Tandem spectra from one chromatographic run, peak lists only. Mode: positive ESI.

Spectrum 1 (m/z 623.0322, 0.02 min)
strong (>30%): 477.988 540.007 558.019 623.033
medium (5-30%): 331.954 393.970 413.978 415.970 455.985 475.995

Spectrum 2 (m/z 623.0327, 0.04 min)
strong (>30%): 477.989 540.007 558.019 623.030
medium (5-30%): 331.954 393.968 413.975 415.972 455.987 475.996

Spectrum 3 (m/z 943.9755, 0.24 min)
strong (>30%): 158.965 226.951 362.931 430.917
medium (5-30%): 242.923 305.958 446.883 498.891 566.900 702.871

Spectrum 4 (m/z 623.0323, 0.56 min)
strong (>30%): 477.989 540.004 558.011 623.031
medium (5-30%): 393.966 413.977 415.970 455.988 475.991 541.009

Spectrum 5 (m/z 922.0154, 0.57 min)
strong (>30%): 922.016
weak (<5%): 174.011 212.982 789.999

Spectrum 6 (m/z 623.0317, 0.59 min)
strong (>30%): 477.990 540.008 558.017 623.032
medium (5-30%): 393.969 413.976 415.973 455.988 475.995 541.010

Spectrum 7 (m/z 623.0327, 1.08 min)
strong (>30%): 477.989 540.004 558.017 623.032
medium (5-30%): 331.950 393.969 415.970 455.987 475.994 541.008

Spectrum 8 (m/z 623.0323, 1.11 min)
strong (>30%): 477.989 540.005 558.016 623.033
medium (5-30%): 331.952 393.968 413.978 415.971 455.988 475.992

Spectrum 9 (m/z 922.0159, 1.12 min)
strong (>30%): 922.019
medium (5-30%): 789.975
weak (<5%): 358.200 414.461 621.975 622.030 708.401 751.319

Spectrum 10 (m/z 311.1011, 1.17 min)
strong (>30%): 279.076
medium (5-30%): 208.049 210.069 245.222 258.026 259.061 280.072
weak (<5%): 261.046 271.086 271.264

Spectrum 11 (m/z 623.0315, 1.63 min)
strong (>30%): 477.988 540.006 558.016 623.032
medium (5-30%): 393.969 413.976 415.971 455.989 475.992 541.008

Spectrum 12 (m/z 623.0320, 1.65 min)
strong (>30%): 477.989 540.005 558.018 623.033
medium (5-30%): 331.953 393.970 413.977 415.970 455.984 475.992

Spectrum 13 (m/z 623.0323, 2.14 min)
strong (>30%): 477.989 540.005 558.018 623.031
medium (5-30%): 393.969 413.975 415.969 455.986 475.997 541.010

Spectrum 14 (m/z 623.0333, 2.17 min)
strong (>30%): 477.987 540.006 558.014 623.034
medium (5-30%): 393.973 413.978 415.970 455.989 475.995 541.013

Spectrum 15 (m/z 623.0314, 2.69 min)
strong (>30%): 477.989 540.005 558.017 623.031
medium (5-30%): 331.953 393.968 413.975 415.972 455.987 475.994

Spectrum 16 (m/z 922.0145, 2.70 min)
strong (>30%): 301.069 922.012
medium (5-30%): 302.066 303.068 790.001
weak (<5%): 226.031 301.007 448.935 644.013 677.883

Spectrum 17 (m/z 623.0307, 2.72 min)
strong (>30%): 477.987 540.006 558.018 623.031
medium (5-30%): 393.969 413.980 415.971 455.988 475.994 541.011

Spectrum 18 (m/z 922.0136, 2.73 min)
strong (>30%): 922.020
medium (5-30%): 301.069
weak (<5%): 302.079 303.069 475.139 644.015 677.940 713.975 790.012

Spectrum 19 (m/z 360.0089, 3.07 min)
strong (>30%): 255.110 273.122 283.110 301.119 333.147
medium (5-30%): 200.094 227.109 228.082 274.128 301.067

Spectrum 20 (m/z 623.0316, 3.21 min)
strong (>30%): 477.990 540.006 558.014 623.031
medium (5-30%): 331.953 393.970 413.976 415.970 455.985 475.991

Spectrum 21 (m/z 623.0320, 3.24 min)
strong (>30%): 477.987 540.006 558.015 623.033
medium (5-30%): 393.971 413.977 415.973 455.986 475.996 541.010

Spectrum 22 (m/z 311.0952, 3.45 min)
strong (>30%): 279.074
medium (5-30%): 109.101 264.058 280.070 309.151
weak (<5%): 123.048 164.071 195.082 259.060 264.021

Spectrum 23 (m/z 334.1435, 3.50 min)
strong (>30%): 240.096 255.061
medium (5-30%): 164.071 212.105 227.094 227.120 241.101 255.117 256.065 283.105

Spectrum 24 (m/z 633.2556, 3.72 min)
strong (>30%): 255.110 283.108 301.120
medium (5-30%): 241.096 255.059 256.116 257.115 284.105 302.129 323.104

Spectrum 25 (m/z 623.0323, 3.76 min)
strong (>30%): 477.989 540.005 558.016 623.029
medium (5-30%): 331.954 393.969 413.976 415.971 455.986 475.993

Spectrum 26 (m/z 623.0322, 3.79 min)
strong (>30%): 477.990 540.006 558.021 623.034
medium (5-30%): 331.953 393.969 415.972 455.985 475.993 541.009

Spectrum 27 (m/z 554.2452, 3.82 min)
strong (>30%): 148.004 552.232 554.248
medium (5-30%): 500.179 501.231 516.223 518.229 534.217 536.244 537.200

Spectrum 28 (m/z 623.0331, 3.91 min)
strong (>30%): 477.988 540.006 558.016 623.032
medium (5-30%): 393.969 413.977 415.973 455.986 475.994 541.012

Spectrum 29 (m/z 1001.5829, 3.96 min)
strong (>30%): 450.265 462.266 480.276 481.281
medium (5-30%): 337.250 451.270 463.271 482.279 498.284 516.299

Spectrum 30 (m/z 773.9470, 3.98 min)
strong (>30%): 480.276 481.279
medium (5-30%): 462.266 463.269 482.277 498.287 499.290 516.296
weak (<5%): 337.250

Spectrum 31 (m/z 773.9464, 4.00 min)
strong (>30%): 480.276 481.279
medium (5-30%): 337.251 462.266 463.269 482.278 498.286 499.290 516.297

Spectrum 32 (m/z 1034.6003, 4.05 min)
strong (>30%): 462.266 480.276 481.280
medium (5-30%): 337.251 463.269 482.278 498.287 499.290 516.297 517.301

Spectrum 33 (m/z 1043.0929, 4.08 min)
strong (>30%): 480.276 498.288 516.299 538.280
medium (5-30%): 462.268 481.278 499.292 517.301 539.283 540.277

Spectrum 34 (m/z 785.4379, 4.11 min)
strong (>30%): 462.267 480.277 520.272 538.278
medium (5-30%): 337.252 463.265 481.276 498.283 502.256 539.282

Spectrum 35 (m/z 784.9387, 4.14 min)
strong (>30%): 462.265 480.275 538.280 539.282
medium (5-30%): 463.264 481.279 498.289 502.262 516.294 520.271

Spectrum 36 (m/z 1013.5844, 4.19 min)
strong (>30%): 462.265 480.276
medium (5-30%): 337.251 463.269 464.273 481.279 482.279 498.286 499.290 516.296

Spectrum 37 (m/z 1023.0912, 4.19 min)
strong (>30%): 462.265 480.276 481.279 498.288
medium (5-30%): 463.271 464.278 482.281 499.290 516.299 517.300

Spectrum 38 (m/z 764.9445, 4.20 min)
strong (>30%): 462.266 464.281 480.277 481.280
medium (5-30%): 208.063 337.248 463.271 465.285 482.278 498.285

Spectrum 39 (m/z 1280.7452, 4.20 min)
strong (>30%): 462.264 464.282 480.275 482.292 498.290 500.305 516.304
medium (5-30%): 465.286 483.296 499.290

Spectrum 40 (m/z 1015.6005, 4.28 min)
strong (>30%): 464.281 465.284 480.277
medium (5-30%): 462.267 466.283 481.279 482.289 498.286 516.297 522.287

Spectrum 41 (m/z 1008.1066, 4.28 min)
strong (>30%): 464.282 465.284 482.292 522.285
medium (5-30%): 466.283 480.275 483.298 498.287 500.303 516.298

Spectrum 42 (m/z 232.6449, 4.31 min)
strong (>30%): 126.022
medium (5-30%): 107.086 108.011 119.087 135.119 145.100 147.115 159.118 161.134 173.132

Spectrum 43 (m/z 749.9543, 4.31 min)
strong (>30%): 464.281
medium (5-30%): 465.285 466.281 482.291

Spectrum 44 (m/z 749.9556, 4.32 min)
strong (>30%): 464.281 465.285
medium (5-30%): 466.283 482.292
weak (<5%): 339.266

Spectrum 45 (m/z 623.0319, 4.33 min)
strong (>30%): 477.988 540.007 558.020 623.032
medium (5-30%): 393.970 413.974 415.971 455.987 475.992 541.007

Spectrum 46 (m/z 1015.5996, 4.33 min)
strong (>30%): 464.281 465.285
medium (5-30%): 462.265 466.285 480.278 481.281 482.290 522.287 523.287
weak (<5%): 504.274

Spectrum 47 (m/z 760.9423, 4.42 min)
strong (>30%): 464.281 465.283 522.283
medium (5-30%): 466.283 482.291 486.266 487.265 504.274 505.274 523.287

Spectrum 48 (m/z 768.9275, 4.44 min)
strong (>30%): 464.281
medium (5-30%): 339.268 465.282 466.287 482.291 502.230 522.286
weak (<5%): 486.256

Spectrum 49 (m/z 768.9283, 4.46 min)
strong (>30%): 464.282
medium (5-30%): 465.287 466.277 482.292 486.260 502.232 522.282
weak (<5%): 208.064

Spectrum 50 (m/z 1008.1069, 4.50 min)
strong (>30%): 464.281 465.285 482.292 522.285
medium (5-30%): 466.279 480.273 483.293 500.300 523.288 999.608

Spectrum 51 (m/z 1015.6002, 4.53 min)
strong (>30%): 464.281 465.284
medium (5-30%): 462.268 466.284 480.276 482.295 486.265 504.271 522.285 523.287

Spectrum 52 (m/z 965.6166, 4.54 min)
strong (>30%): 412.283 430.294
medium (5-30%): 337.252 338.252 413.286 431.297 448.305 464.281 466.315 467.319

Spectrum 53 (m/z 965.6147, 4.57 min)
strong (>30%): 412.283 413.287 430.294 464.281
medium (5-30%): 337.252 431.296 448.302 465.286 466.312 482.290

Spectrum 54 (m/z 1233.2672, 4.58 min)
strong (>30%): 464.285 465.282 482.294 500.305 999.615
medium (5-30%): 466.318 483.296 501.309 1000.616 1001.610

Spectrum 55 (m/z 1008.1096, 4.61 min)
strong (>30%): 464.281 465.284 482.294 522.284
medium (5-30%): 466.280 483.295 500.302 504.279 523.290 999.603

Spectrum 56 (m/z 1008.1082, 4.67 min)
strong (>30%): 464.280 465.282 482.292 522.286
medium (5-30%): 466.286 483.296 500.301 501.305 523.286 999.603

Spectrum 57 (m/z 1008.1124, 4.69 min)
strong (>30%): 464.282 465.285 482.292 522.286
medium (5-30%): 466.286 480.277 483.291 500.302 523.288 999.603

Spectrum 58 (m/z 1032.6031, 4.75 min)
strong (>30%): 464.282 482.292 500.302 522.283
medium (5-30%): 465.282 480.277 483.295 504.280 523.284 544.246

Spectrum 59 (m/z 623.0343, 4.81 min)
strong (>30%): 477.989 540.006 558.016 623.032
medium (5-30%): 331.953 393.972 413.976 415.970 455.986 475.991

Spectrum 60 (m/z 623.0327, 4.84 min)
strong (>30%): 477.986 540.006 558.017 623.031
medium (5-30%): 331.953 393.971 413.976 415.973 455.988 475.992

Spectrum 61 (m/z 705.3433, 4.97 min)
strong (>30%): 162.055 224.053 464.277 465.281
medium (5-30%): 126.025 184.072 201.161 206.040 208.063 339.265

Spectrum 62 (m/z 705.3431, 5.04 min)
strong (>30%): 162.056 464.280
medium (5-30%): 126.024 184.073 201.165 206.044 224.059 339.268 465.284 466.279

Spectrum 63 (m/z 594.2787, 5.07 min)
strong (>30%): 594.275
medium (5-30%): 148.000 553.248 558.247 571.221 571.275 572.272 573.285 576.233 576.274

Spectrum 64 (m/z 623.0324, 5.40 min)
strong (>30%): 477.988 540.004 558.019 623.032
medium (5-30%): 393.968 413.976 415.972 455.988 475.995 541.008

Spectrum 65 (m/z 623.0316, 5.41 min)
strong (>30%): 477.990 540.007 558.018 623.032
medium (5-30%): 393.969 413.976 415.973 455.986 475.993 541.010

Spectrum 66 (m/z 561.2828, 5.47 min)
strong (>30%): 142.937 148.004 561.287
medium (5-30%): 144.936 441.329 506.330 507.325 528.310 559.280
weak (<5%): 526.292

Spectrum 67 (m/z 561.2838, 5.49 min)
strong (>30%): 142.938 561.279
medium (5-30%): 148.004 441.339 528.315

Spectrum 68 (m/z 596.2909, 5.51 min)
strong (>30%): 555.265 573.274
medium (5-30%): 556.271 557.264 574.272 575.278 576.294 591.289 594.316 596.293

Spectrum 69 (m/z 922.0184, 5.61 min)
strong (>30%): 922.012
medium (5-30%): 135.004 441.334 445.289 464.240 464.287 465.286 466.288 500.326 501.347

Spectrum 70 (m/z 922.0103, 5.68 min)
strong (>30%): 922.015
medium (5-30%): 457.333 464.269 471.322 487.327 544.271
weak (<5%): 355.047 421.237 429.026 445.283

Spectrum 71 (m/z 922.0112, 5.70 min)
strong (>30%): 922.017
medium (5-30%): 363.304 457.337 458.326 485.320 487.281 487.326 488.298 496.327 543.307

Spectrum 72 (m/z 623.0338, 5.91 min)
strong (>30%): 477.991 540.006 558.017 623.033
medium (5-30%): 393.971 413.980 415.966 455.987 475.984 541.007

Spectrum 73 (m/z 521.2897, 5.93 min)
strong (>30%): 184.073 423.321
medium (5-30%): 148.004 185.079 424.323 441.333 443.340 459.244 486.261
weak (<5%): 442.331

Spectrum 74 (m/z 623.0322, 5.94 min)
strong (>30%): 477.990 540.003 623.033
medium (5-30%): 393.973 413.977 415.970 455.990 475.989 541.013 558.018

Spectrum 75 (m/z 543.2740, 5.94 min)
strong (>30%): 142.938
medium (5-30%): 144.936 184.075 543.273

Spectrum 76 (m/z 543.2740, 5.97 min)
strong (>30%): 142.938
medium (5-30%): 184.070 339.288 543.266
weak (<5%): 144.937 146.982 423.327

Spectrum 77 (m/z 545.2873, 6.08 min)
strong (>30%): 142.939 545.288
medium (5-30%): 184.074 485.256

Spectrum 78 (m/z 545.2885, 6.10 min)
strong (>30%): 142.939 545.287
medium (5-30%): 144.934 184.073 485.258
weak (<5%): 146.981 160.949

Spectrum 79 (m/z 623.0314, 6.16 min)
strong (>30%): 477.990 540.006 558.018 623.035
medium (5-30%): 393.969 413.973 415.973 455.991 475.993 541.009

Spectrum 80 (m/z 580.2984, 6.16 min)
strong (>30%): 539.267 557.282 558.281
medium (5-30%): 165.086 521.256 538.252 540.276 559.275 575.295 580.293

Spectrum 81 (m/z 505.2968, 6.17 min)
strong (>30%): 104.108 184.073
medium (5-30%): 125.000 184.040

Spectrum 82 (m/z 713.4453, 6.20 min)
strong (>30%): 713.446
weak (<5%): 331.161

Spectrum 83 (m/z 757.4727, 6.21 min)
strong (>30%): 184.073 757.474
weak (<5%): 185.075

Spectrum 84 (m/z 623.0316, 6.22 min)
strong (>30%): 477.987 540.008 558.018 623.033
medium (5-30%): 233.186 331.958 393.973 413.977 455.987 475.987

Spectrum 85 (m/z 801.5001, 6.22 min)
strong (>30%): 184.073 801.498
weak (<5%): 185.078

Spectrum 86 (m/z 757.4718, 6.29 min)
strong (>30%): 184.073 757.471
medium (5-30%): 185.077

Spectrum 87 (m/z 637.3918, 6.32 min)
strong (>30%): 637.391
weak (<5%): 133.083 184.074 199.096 247.191 323.223 361.234 451.228 463.323 481.311

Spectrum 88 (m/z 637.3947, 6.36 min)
strong (>30%): 637.393
medium (5-30%): 133.086 247.209 291.225 297.065 301.143 361.231
weak (<5%): 121.065 302.138 315.072

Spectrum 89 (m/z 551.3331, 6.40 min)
strong (>30%): 551.334
weak (<5%): 121.066 133.086 144.077 177.111 247.204 291.232 451.231 548.827 549.339

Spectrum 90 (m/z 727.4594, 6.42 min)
strong (>30%): 727.460

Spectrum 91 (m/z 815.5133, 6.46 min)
strong (>30%): 815.514
weak (<5%): 184.073

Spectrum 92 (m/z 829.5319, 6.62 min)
strong (>30%): 829.527
weak (<5%): 184.073 523.249

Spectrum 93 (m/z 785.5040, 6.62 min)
strong (>30%): 785.501
medium (5-30%): 184.073
weak (<5%): 185.077

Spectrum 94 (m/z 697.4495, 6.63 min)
strong (>30%): 697.449
weak (<5%): 695.424

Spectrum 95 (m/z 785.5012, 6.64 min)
strong (>30%): 785.503
medium (5-30%): 184.072
weak (<5%): 185.075

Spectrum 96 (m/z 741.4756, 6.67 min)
strong (>30%): 741.474

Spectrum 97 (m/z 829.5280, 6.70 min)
strong (>30%): 829.529
medium (5-30%): 184.074
weak (<5%): 146.984 826.590

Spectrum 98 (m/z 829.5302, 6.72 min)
strong (>30%): 829.529
medium (5-30%): 184.070
weak (<5%): 133.099 146.982 185.079 433.277 529.322 625.358 649.490 697.443

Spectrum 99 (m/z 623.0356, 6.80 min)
strong (>30%): 477.990 540.006 558.016 623.032
medium (5-30%): 393.968 413.979 415.974 455.989 475.992 541.015

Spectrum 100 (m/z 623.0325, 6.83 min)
strong (>30%): 477.993 540.004 558.016 623.032
medium (5-30%): 165.093 351.957 393.970 415.964 455.985 475.992

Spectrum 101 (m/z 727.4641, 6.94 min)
strong (>30%): 184.073 727.455
medium (5-30%): 146.982 185.076 542.491 544.507 666.478 667.518 725.438 725.566

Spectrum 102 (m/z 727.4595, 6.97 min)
strong (>30%): 184.073 727.456
medium (5-30%): 146.983 542.486 543.490 544.500 666.487 667.478 668.501 725.548

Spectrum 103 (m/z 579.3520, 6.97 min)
strong (>30%): 579.346
medium (5-30%): 301.139 558.229
weak (<5%): 147.110 258.899 384.215 406.833 538.274

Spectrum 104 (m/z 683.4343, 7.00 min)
strong (>30%): 683.431
weak (<5%): 114.071 164.930 226.946 229.944 250.878 270.926 321.122 402.281 623.430

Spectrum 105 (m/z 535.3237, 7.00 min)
strong (>30%): 535.329
medium (5-30%): 155.038 409.190
weak (<5%): 142.944 309.263 421.224 449.209 494.323 502.241 532.400

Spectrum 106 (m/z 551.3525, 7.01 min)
strong (>30%): 551.352
medium (5-30%): 184.074
weak (<5%): 111.084 142.938 158.970 184.045 369.328 425.218 465.234 549.323

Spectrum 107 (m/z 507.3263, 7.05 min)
strong (>30%): 507.326
medium (5-30%): 171.061 505.311
weak (<5%): 111.027 127.041 155.066 259.105 332.213 474.427 495.171

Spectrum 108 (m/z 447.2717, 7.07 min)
strong (>30%): 447.274
medium (5-30%): 184.069 211.134 216.977 321.128
weak (<5%): 181.005 352.192

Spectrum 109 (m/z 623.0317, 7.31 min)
strong (>30%): 477.988 540.009 558.014 623.032
medium (5-30%): 331.952 393.971 413.973 415.972 455.986 475.993

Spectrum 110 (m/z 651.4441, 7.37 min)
strong (>30%): 651.449
medium (5-30%): 200.954
weak (<5%): 155.077 174.955 226.952 611.316 649.451

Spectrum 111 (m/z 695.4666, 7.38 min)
strong (>30%): 695.472
medium (5-30%): 184.073
weak (<5%): 120.002

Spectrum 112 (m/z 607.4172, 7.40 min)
strong (>30%): 607.417
weak (<5%): 130.080 149.059 199.097 200.944 216.924 235.130 287.136 342.859 591.241

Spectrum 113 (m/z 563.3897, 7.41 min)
strong (>30%): 563.388
medium (5-30%): 560.258
weak (<5%): 95.088 171.057 184.133 200.112 335.177 337.203 464.353 561.406

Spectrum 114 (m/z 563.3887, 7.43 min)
strong (>30%): 563.387
medium (5-30%): 140.069 155.072
weak (<5%): 127.020 158.969 171.060 437.255 560.266 561.263 561.402

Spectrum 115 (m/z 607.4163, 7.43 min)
strong (>30%): 607.420
weak (<5%): 95.009 105.065 161.006 174.038 199.089 200.952 203.106 331.200 605.440

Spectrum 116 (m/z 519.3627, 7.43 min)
strong (>30%): 519.366
medium (5-30%): 126.013 171.063 486.242 486.284
weak (<5%): 111.046 127.037 225.054 270.959 271.142

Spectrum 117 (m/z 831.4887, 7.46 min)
strong (>30%): 184.073 831.482
medium (5-30%): 146.982
weak (<5%): 773.502

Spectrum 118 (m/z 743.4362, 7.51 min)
strong (>30%): 184.073 743.435
medium (5-30%): 603.537 604.534
weak (<5%): 185.081 200.954 306.282 605.531 741.475

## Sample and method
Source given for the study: animalia
Instrument: maXis
Preparation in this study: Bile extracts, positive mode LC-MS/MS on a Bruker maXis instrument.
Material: bile
Method: positive mode LC-MS/MS, maXis
Project: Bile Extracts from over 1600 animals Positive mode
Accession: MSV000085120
